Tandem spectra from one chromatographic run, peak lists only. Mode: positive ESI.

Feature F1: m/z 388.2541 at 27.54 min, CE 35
372.2764  15%
371.1913  100%

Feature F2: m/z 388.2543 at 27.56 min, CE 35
372.1904  12%
371.2002  100%

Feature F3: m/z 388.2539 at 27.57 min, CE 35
372.1941  13%
371.1892  100%

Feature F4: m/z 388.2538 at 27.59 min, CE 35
372.2945  11%
371.1333  100%

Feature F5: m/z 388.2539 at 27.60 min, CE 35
372.2690  14%
371.1732  100%

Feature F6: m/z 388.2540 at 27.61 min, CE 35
372.1518  13%
371.1753  100%

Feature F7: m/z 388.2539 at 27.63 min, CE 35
372.1855  12%
371.2029  100%

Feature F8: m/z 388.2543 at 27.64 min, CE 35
372.2025  11%
371.1488  100%

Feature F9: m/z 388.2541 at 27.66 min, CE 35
372.1563  12%
371.1483  100%

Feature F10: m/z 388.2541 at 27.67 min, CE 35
372.2596  12%
371.1901  100%

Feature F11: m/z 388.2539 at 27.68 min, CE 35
372.1561  14%
371.1388  100%

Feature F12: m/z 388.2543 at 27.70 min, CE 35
372.2607  15%
371.1523  100%

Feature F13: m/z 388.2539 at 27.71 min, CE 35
372.1840  12%
371.1460  100%
227.1386  3%

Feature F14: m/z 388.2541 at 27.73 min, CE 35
372.2393  13%
371.1287  100%
227.1670  3%

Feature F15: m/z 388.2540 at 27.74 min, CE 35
372.1350  14%
371.1576  100%
227.1995  3%

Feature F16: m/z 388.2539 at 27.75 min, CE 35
372.2751  12%
371.1496  100%
227.2532  4%

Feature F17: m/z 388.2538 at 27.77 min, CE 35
372.2950  10%
371.1283  100%
227.1576  3%

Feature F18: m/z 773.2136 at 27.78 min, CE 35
610.9122  19%
465.0376  4%
448.9715  100%
303.0745  75%

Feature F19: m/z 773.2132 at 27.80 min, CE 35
611.0061  21%
465.1637  4%
448.9432  100%
303.1371  76%

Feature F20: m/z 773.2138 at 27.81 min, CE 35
610.9172  20%
465.1731  4%
449.0562  100%
303.1106  73%

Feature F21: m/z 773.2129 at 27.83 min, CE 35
610.9139  20%
465.0780  4%
448.9748  100%
303.1590  75%

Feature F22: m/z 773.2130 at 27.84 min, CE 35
610.9182  20%
465.0413  4%
449.0026  100%
303.0770  75%

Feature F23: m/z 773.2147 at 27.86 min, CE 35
610.8928  21%
448.9808  100%
303.0931  78%

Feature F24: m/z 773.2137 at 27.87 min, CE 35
610.8683  21%
465.1828  4%
448.9416  100%
303.1201  76%

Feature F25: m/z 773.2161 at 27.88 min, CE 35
610.9163  22%
465.0869  4%
449.0280  100%
303.1418  77%

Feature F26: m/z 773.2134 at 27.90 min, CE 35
610.9115  23%
465.1385  3%
448.9900  100%
303.1176  82%

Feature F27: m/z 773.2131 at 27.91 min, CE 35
610.9022  20%
465.1112  4%
448.9943  100%
303.1010  74%

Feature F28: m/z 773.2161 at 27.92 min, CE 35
610.9344  18%
465.0583  3%
448.9577  100%
303.1256  81%

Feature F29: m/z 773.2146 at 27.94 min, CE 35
610.9548  22%
465.0712  4%
449.0936  100%
303.1023  76%

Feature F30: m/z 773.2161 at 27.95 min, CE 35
611.0887  20%
465.0330  3%
449.0497  100%
303.1079  78%

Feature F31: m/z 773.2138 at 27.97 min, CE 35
610.9158  22%
449.0183  100%
303.0812  76%

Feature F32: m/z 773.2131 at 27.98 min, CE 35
610.8824  22%
449.0168  100%
303.1323  74%

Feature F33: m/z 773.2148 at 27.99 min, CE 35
610.8611  26%
448.9739  100%
303.0743  72%

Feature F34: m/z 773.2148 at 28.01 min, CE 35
610.8785  30%
448.9736  100%
303.1205  75%

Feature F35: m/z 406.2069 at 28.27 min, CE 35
388.8269  8%
388.0633  4%
227.1193  100%
226.1718  8%
224.9699  4%
209.1149  6%
191.0659  4%

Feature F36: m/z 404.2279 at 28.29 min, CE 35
368.4563  4%
224.8931  100%
207.1628  20%
189.0803  8%
123.1618  5%

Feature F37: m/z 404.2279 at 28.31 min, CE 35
369.1136  4%
224.9462  100%
207.1204  20%
189.1790  8%
123.1594  4%

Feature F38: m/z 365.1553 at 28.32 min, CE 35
349.0705  10%
348.0395  100%
321.8709  4%
320.6910  59%
319.8950  10%
303.1174  3%
249.8372  5%
248.7987  77%
231.8748  4%
230.8959  33%
126.9550  4%

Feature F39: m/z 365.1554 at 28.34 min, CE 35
349.1930  10%
348.1283  100%
321.6797  5%
320.6517  62%
319.9746  9%
303.1298  5%
249.9516  4%
248.7995  85%
230.8870  38%
127.0015  5%

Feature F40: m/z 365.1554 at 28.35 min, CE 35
349.1940  13%
348.0896  100%
321.6718  5%
320.7061  56%
320.0559  14%
302.9634  4%
249.9424  7%
248.8100  90%
232.0794  3%
230.8908  33%
127.0921  6%

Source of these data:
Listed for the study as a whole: Lotus japonicus, blank sample
Acquired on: LTQ-FT (Thermo Fisher Scientific)
This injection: organism: Lotus japonicus; tissue: flower; ecotype: MG-20
Study: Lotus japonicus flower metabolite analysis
